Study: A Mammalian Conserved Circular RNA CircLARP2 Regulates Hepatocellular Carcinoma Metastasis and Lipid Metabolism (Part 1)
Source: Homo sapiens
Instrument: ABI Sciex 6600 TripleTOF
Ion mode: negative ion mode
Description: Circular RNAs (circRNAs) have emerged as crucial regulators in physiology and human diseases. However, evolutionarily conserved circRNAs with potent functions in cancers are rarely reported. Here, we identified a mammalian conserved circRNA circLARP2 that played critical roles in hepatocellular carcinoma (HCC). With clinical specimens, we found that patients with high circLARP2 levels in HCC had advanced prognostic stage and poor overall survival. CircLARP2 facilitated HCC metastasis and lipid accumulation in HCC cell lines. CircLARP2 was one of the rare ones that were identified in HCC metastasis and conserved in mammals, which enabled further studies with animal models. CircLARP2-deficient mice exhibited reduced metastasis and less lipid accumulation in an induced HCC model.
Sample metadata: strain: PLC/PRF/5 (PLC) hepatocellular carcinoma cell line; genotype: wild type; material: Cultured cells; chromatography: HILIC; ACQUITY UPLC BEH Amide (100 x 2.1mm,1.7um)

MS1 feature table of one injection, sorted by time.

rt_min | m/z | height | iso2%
14.47 | 860.6822 | 6.2e5 | -
14.47 | 916.6646 | 1.6e5 | -
14.47 | 950.7273 | 9.4e4 | -
14.49 | 824.7028 | 6.6e5 | 15
14.49 | 938.6963 | 6.4e5 | -
14.49 | 862.6746 | 2.7e5 | -
14.49 | 1006.6843 | 2.2e5 | -
14.49 | 887.6955 | 2.2e5 | -
14.50 | 848.6796 | 1.1e6 | 32
14.50 | 622.6173 | 7.7e5 | 10
14.50 | 736.6117 | 4.1e5 | -
14.50 | 782.6016 | 1.4e5 | -
14.50 | 662.6130 | 1.4e5 | -
14.52 | 812.7023 | 5.6e5 | 12
14.52 | 926.6959 | 5.3e5 | -
14.52 | 942.6820 | 2.9e5 | 19
14.52 | 994.6837 | 2.2e5 | -
14.52 | 750.5296 | 1.7e5 | -
14.52 | 840.6530 | 1.1e5 | -
14.54 | 924.7164 | 1.3e5 | -
14.54 | 872.5691 | 1.1e5 | -
14.56 | 723.6297 | 6.6e5 | -
14.56 | 788.5480 | 2.1e5 | -
14.56 | 820.6162 | 1.4e5 | -
14.56 | 990.7214 | 1.0e5 | -
14.56 | 690.6443 | 9.6e4 | -
14.58 | 660.6337 | 6.3e5 | 11
14.58 | 699.6153 | 3.4e5 | -
14.58 | 774.6269 | 3.4e5 | -
14.58 | 729.6401 | 1.7e5 | -
14.58 | 394.8929 | 1.1e5 | -
14.58 | 720.6565 | 9.4e4 | -
14.59 | 702.6216 | 4.8e5 | 32
14.59 | 666.6438 | 4.5e5 | -
14.59 | 810.6428 | 3.3e5 | -
14.59 | 780.6375 | 1.3e5 | -
14.61 | 814.6373 | 3.0e5 | -
14.61 | 758.6105 | 2.2e5 | -
14.61 | 920.6003 | 1.4e5 | -
14.61 | 550.8670 | 9.4e4 | -
14.63 | 852.6138 | 3.5e5 | 16
14.63 | 769.5114 | 1.2e5 | 33
14.65 | 762.5306 | 5.3e5 | 13
14.65 | 1316.2491 | 2.4e5 | 43
14.65 | 816.5992 | 1.4e5 | -
14.65 | 680.3081 | 1.2e5 | -
14.65 | 680.9594 | 9.6e4 | -
14.67 | 824.7024 | 7.0e5 | 22
14.67 | 860.6774 | 6.9e5 | 42
14.67 | 938.6957 | 6.6e5 | 24
14.67 | 794.6009 | 5.2e5 | 25
14.67 | 724.6502 | 4.0e5 | 15
14.67 | 1006.6837 | 2.6e5 | 23
14.67 | 1306.2190 | 2.6e5 | 69
14.67 | 779.5400 | 2.1e5 | -
14.67 | 648.6328 | 1.7e5 | -
14.67 | 714.5448 | 1.3e5 | 80
14.68 | 664.6284 | 5.9e5 | -
14.68 | 1182.7524 | 3.7e5 | 29
14.68 | 662.6128 | 3.1e5 | -
14.68 | 844.6845 | 1.9e5 | -
14.68 | 719.6344 | 1.9e5 | -
14.68 | 1250.7396 | 1.4e5 | 37
14.70 | 1000.7719 | 1.1e6 | 20
14.70 | 1114.7652 | 1.0e6 | 23
14.70 | 710.6338 | 5.4e5 | -
14.70 | 1036.7484 | 3.6e5 | 48
14.70 | 700.6037 | 2.6e5 | 34
14.70 | 696.6475 | 1.4e5 | -
14.70 | 1104.7365 | 1.1e5 | 51
14.70 | 1068.7590 | 1.1e5 | -
14.70 | 1198.7206 | 1.1e5 | -
14.70 | 1130.7341 | 9.9e4 | -
14.70 | 1063.7681 | 9.9e4 | -
14.72 | 1010.7108 | 4.6e5 | 22
14.72 | 1078.6983 | 2.2e5 | 23
14.72 | 1146.6874 | 1.2e5 | -
14.74 | 890.6900 | 5.5e5 | 22
14.74 | 658.5948 | 1.2e5 | -
14.74 | 1004.7755 | 1.1e5 | -
14.74 | 882.7009 | 9.5e4 | -
14.75 | 958.6769 | 1.2e5 | -
14.77 | 860.6987 | 2.5e5 | -
14.77 | 954.7588 | 1.9e5 | -
14.77 | 686.5617 | 1.2e5 | -
14.77 | 858.6855 | 1.1e5 | -
14.77 | 787.6436 | 9.2e4 | -
14.79 | 669.5711 | 9.2e5 | 11
14.79 | 659.5422 | 4.4e5 | 34
14.79 | 814.4945 | 1.3e5 | -
14.79 | 283.2655 | 9.9e4 | -
14.81 | 310.9324 | 1.1e6 | -
14.81 | 984.6940 | 8.2e5 | 22
14.81 | 1052.6820 | 3.4e5 | 20
14.81 | 226.9668 | 2.3e5 | -
14.81 | 1120.6693 | 1.6e5 | 26
14.81 | 264.9356 | 1.6e5 | -
14.81 | 906.6772 | 1.3e5 | 54
14.83 | 980.7743 | 3.1e5 | 18
14.85 | 955.7148 | 9.7e5 | 19
14.85 | 1023.7027 | 4.3e5 | 20
14.85 | 827.7053 | 3.6e5 | 15
14.85 | 1091.6901 | 2.1e5 | 21
14.85 | 877.6984 | 1.6e5 | 38
14.85 | 721.6026 | 1.2e5 | -
14.85 | 852.6534 | 1.2e5 | -
14.85 | 1017.6864 | 1.0e5 | -
14.85 | 1159.6778 | 9.8e4 | -
14.85 | 945.6852 | 9.8e4 | 50
14.85 | 966.7223 | 9.7e4 | -
14.88 | 225.8980 | 1.3e5 | -
14.88 | 1006.7896 | 9.8e4 | -
14.90 | 983.7852 | 3.3e5 | 21
14.90 | 1012.7753 | 3.2e5 | -
14.94 | 1009.8007 | 1.5e5 | -
14.96 | 668.6157 | 3.7e5 | 34
14.96 | 332.9235 | 2.0e5 | -
14.96 | 336.9431 | 1.1e5 | -
14.97 | 854.6693 | 4.1e5 | -
14.97 | 362.9424 | 1.9e5 | -
14.97 | 1038.7938 | 1.3e5 | -
14.97 | 922.6571 | 1.1e5 | -
14.99 | 672.6109 | 3.7e5 | 43
14.99 | 636.6332 | 1.4e5 | -
14.99 | 308.9175 | 1.3e5 | -
14.99 | 510.8841 | 1.3e5 | -
14.99 | 371.9027 | 1.2e5 | -
14.99 | 1048.7955 | 1.1e5 | -
14.99 | 664.6288 | 1.1e5 | -
14.99 | 288.9541 | 1.1e5 | -
14.99 | 628.6072 | 1.0e5 | -
14.99 | 303.9147 | 9.9e4 | -
15.01 | 652.6280 | 9.0e5 | 10
15.01 | 368.8912 | 2.2e5 | -
15.01 | 642.5994 | 1.8e5 | 36
15.01 | 699.6302 | 1.1e5 | -
15.03 | 802.5631 | 2.2e5 | -
15.03 | 834.6321 | 1.5e5 | -
15.03 | 439.8904 | 1.1e5 | -
15.03 | 704.6600 | 9.6e4 | -
15.05 | 674.6488 | 7.7e5 | 15
15.05 | 896.6398 | 6.6e5 | 19
15.05 | 737.6456 | 6.1e5 | -
15.05 | 446.9078 | 4.8e5 | -
15.05 | 788.6430 | 3.6e5 | -
15.05 | 964.6280 | 3.0e5 | -
15.05 | 1032.6144 | 1.4e5 | -
15.05 | 504.8676 | 1.2e5 | -
15.05 | 886.6115 | 9.7e4 | -
15.05 | 576.8662 | 9.2e4 | -
15.05 | 1026.5991 | 9.2e4 | -
15.06 | 874.6947 | 6.6e5 | 43
15.06 | 452.9249 | 5.2e5 | -
15.06 | 294.9546 | 2.1e5 | -
15.06 | 218.9828 | 2.0e5 | -
15.06 | 372.9032 | 1.9e5 | -
15.06 | 650.8710 | 1.1e5 | -
15.06 | 317.9526 | 1.0e5 | -
15.08 | 514.8953 | 3.0e5 | -
15.08 | 1011.7660 | 2.8e5 | -
15.08 | 440.8906 | 2.1e5 | -
15.08 | 1361.2673 | 1.5e5 | -
15.08 | 352.9216 | 1.5e5 | -
15.08 | 878.6660 | 1.5e5 | -
15.08 | 414.8913 | 1.2e5 | -
15.08 | 1370.2932 | 1.1e5 | -
15.08 | 482.8792 | 1.0e5 | -
15.08 | 327.9228 | 9.9e4 | -
15.10 | 952.7103 | 1.0e6 | 16
15.10 | 838.7178 | 9.5e5 | 14
15.10 | 688.6134 | 4.9e5 | -
15.10 | 1020.6995 | 3.8e5 | -
15.10 | 728.5589 | 2.3e5 | -
15.10 | 831.6148 | 2.0e5 | -
15.10 | 714.6362 | 1.6e5 | -
15.10 | 1480.2515 | 1.3e5 | -
15.10 | 1479.2915 | 1.2e5 | -
15.10 | 1534.3635 | 1.1e5 | -
15.12 | 694.2902 | 5.6e5 | -
15.12 | 777.5488 | 4.5e5 | -
15.12 | 824.5959 | 2.0e5 | -
15.12 | 724.6481 | 1.8e5 | -
15.12 | 926.7263 | 1.6e5 | -
15.12 | 1037.7840 | 1.1e5 | -
15.12 | 716.6220 | 1.0e5 | -
15.13 | 694.9686 | 6.8e5 | -
15.13 | 733.6487 | 4.8e5 | 18
15.13 | 694.3225 | 4.1e5 | -
15.13 | 392.3915 | 3.5e5 | -
15.13 | 1412.2648 | 3.5e5 | 41
15.13 | 730.5587 | 2.2e5 | -
15.13 | 1351.1819 | 1.5e5 | -
15.13 | 778.5964 | 1.3e5 | -
15.13 | 726.6611 | 1.1e5 | -
15.15 | 808.6160 | 1.2e6 | 21
15.15 | 738.6648 | 1.0e6 | -
15.15 | 793.5550 | 5.7e5 | 22
15.15 | 830.6131 | 4.1e5 | -
15.15 | 217.1126 | 1.4e5 | -
15.15 | 729.5644 | 1.4e5 | -
